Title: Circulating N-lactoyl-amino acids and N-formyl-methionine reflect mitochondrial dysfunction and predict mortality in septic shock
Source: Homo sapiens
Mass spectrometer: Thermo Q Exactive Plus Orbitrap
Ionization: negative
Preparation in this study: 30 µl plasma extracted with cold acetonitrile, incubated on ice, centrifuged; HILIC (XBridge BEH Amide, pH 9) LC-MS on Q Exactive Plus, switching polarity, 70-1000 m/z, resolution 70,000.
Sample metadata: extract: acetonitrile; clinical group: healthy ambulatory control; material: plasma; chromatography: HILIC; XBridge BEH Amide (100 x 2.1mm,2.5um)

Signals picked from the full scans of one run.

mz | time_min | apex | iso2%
236.953 | 14.74 | 1.2e5 | -
374.328 | 14.74 | 6.8e4 | -
136.936 | 14.74 | 2.8e4 | -
173.958 | 14.76 | 6.2e5 | -
313.053 | 14.78 | 8.4e4 | -
276.943 | 14.78 | 3.7e4 | -
178.984 | 14.78 | 3.0e4 | -
196.994 | 14.80 | 7.4e5 | -
254.961 | 14.80 | 2.4e5 | -
172.964 | 14.80 | 3.5e4 | -
141.031 | 14.80 | 3.2e4 | -
294.889 | 14.80 | 2.8e4 | -
440.885 | 14.83 | 3.3e4 | -
155.947 | 14.85 | 9.7e4 | -
221.031 | 14.85 | 7.4e4 | -
156.944 | 14.85 | 5.9e4 | -
211.931 | 14.85 | 5.3e4 | -
270.935 | 14.85 | 3.8e4 | -
417.906 | 14.85 | 3.3e4 | -
210.932 | 14.87 | 5.5e5 | -
336.899 | 14.87 | 4.7e5 | -
310.902 | 14.87 | 2.8e5 | -
292.892 | 14.87 | 2.4e5 | -
300.968 | 14.87 | 1.4e5 | -
335.903 | 14.87 | 1.2e5 | -
256.962 | 14.87 | 1.1e5 | -
396.865 | 14.87 | 8.2e4 | 14
348.935 | 14.87 | 7.7e4 | -
197.994 | 14.87 | 7.2e4 | -
338.895 | 14.87 | 6.9e4 | -
414.876 | 14.87 | 6.7e4 | -
311.902 | 14.87 | 6.1e4 | -
252.925 | 14.87 | 5.3e4 | -
293.891 | 14.87 | 5.0e4 | -
312.899 | 14.87 | 4.4e4 | -
334.939 | 14.87 | 4.4e4 | -
184.995 | 14.87 | 4.0e4 | -
209.934 | 14.89 | 1.4e5 | -
418.902 | 14.89 | 1.2e5 | -
474.843 | 14.89 | 7.3e4 | -
172.952 | 14.89 | 4.6e4 | -
80.917 | 14.89 | 3.7e4 | -
234.914 | 14.89 | 3.6e4 | -
278.998 | 14.89 | 3.0e4 | -
360.935 | 14.93 | 5.1e4 | -
171.066 | 14.93 | 4.8e4 | -
295.086 | 14.93 | 3.5e4 | -
268.131 | 14.93 | 3.4e4 | -
215.015 | 14.93 | 3.3e4 | -
343.995 | 14.96 | 3.4e5 | -
337.898 | 14.96 | 1.1e5 | -
198.991 | 14.96 | 5.3e4 | -
144.067 | 14.96 | 5.2e4 | -
186.077 | 14.96 | 4.8e4 | -
310.141 | 14.96 | 3.4e4 | -
419.902 | 14.96 | 3.2e4 | -
116.934 | 14.96 | 3.2e4 | -
91.030 | 14.98 | 2.6e5 | -
299.972 | 14.98 | 3.8e4 | -
212.929 | 14.98 | 3.4e4 | -
128.045 | 15.00 | 4.3e4 | -
116.973 | 15.02 | 8.1e4 | -
197.093 | 15.02 | 6.8e4 | -
278.929 | 15.02 | 3.5e4 | -
156.013 | 15.04 | 1.1e5 | -
176.984 | 15.04 | 9.2e4 | -
275.936 | 15.04 | 5.1e4 | -
304.994 | 15.04 | 2.9e4 | -
340.924 | 15.07 | 1.5e5 | 11
122.025 | 15.07 | 1.2e5 | -
356.899 | 15.07 | 3.0e4 | -
257.925 | 15.09 | 1.1e5 | -
137.996 | 15.09 | 3.1e4 | -
258.921 | 15.11 | 4.0e5 | -
276.932 | 15.11 | 1.9e5 | -
164.978 | 15.11 | 4.3e4 | -
91.030 | 15.13 | 3.1e5 | -
235.954 | 15.13 | 1.9e5 | -
198.954 | 15.13 | 1.1e5 | -
259.921 | 15.13 | 7.5e4 | -
339.928 | 15.13 | 5.5e4 | -
197.958 | 15.13 | 3.0e4 | -
124.002 | 15.15 | 6.7e4 | -
260.918 | 15.15 | 4.7e4 | -
277.932 | 15.15 | 3.6e4 | -
180.952 | 15.18 | 4.2e4 | -
91.030 | 15.24 | 3.5e5 | -
239.060 | 15.24 | 6.9e4 | -
182.989 | 15.26 | 8.8e4 | -
325.185 | 15.26 | 4.4e4 | -
358.881 | 15.26 | 3.0e4 | -
157.123 | 15.29 | 8.7e4 | -
96.978 | 15.29 | 8.4e4 | -
194.940 | 15.29 | 5.4e4 | -
380.906 | 15.29 | 3.8e4 | -
114.936 | 15.31 | 8.1e4 | -
222.991 | 15.31 | 8.0e4 | -
135.971 | 15.31 | 7.3e4 | -
313.079 | 15.31 | 3.4e4 | -
188.966 | 15.31 | 3.2e4 | -
98.949 | 15.33 | 5.0e4 | -
118.005 | 15.33 | 3.9e4 | -
118.970 | 15.33 | 3.2e4 | -
110.000 | 15.33 | 3.2e4 | -
242.104 | 15.33 | 3.1e4 | -
212.075 | 15.35 | 2.3e5 | -
256.237 | 15.35 | 5.1e4 | -
159.010 | 15.37 | 1.1e5 | -
102.038 | 15.37 | 7.0e4 | -
122.968 | 15.37 | 5.9e4 | -
120.017 | 15.37 | 4.5e4 | -
121.014 | 15.37 | 2.9e4 | -
91.030 | 15.40 | 4.2e5 | -
100.986 | 15.40 | 2.7e5 | -
84.009 | 15.40 | 1.4e5 | -
134.973 | 15.40 | 1.0e5 | -
116.960 | 15.40 | 8.5e4 | -
281.249 | 15.40 | 7.1e4 | -
80.012 | 15.40 | 6.3e4 | -
139.976 | 15.40 | 5.1e4 | -
144.976 | 15.40 | 4.5e4 | -
116.934 | 15.40 | 4.0e4 | -
156.955 | 15.40 | 3.4e4 | -
73.030 | 15.42 | 5.4e5 | -
76.970 | 15.42 | 3.4e5 | -
283.265 | 15.42 | 2.1e5 | -
87.045 | 15.42 | 1.6e5 | -
112.986 | 15.42 | 1.5e5 | -
143.108 | 15.42 | 1.5e5 | -
95.981 | 15.42 | 1.2e5 | -
191.108 | 15.42 | 1.0e5 | -
74.962 | 15.42 | 5.6e4 | -
101.981 | 15.42 | 5.4e4 | -
171.139 | 15.42 | 5.2e4 | -
311.169 | 15.42 | 4.7e4 | -
119.947 | 15.42 | 4.5e4 | -
92.928 | 15.42 | 4.1e4 | -
215.033 | 15.42 | 4.0e4 | -
94.005 | 15.42 | 3.7e4 | -
233.155 | 15.42 | 3.4e4 | -
416.022 | 15.42 | 3.4e4 | -
158.912 | 15.42 | 3.3e4 | -
78.919 | 15.42 | 3.1e4 | -
146.966 | 15.44 | 4.7e4 | -
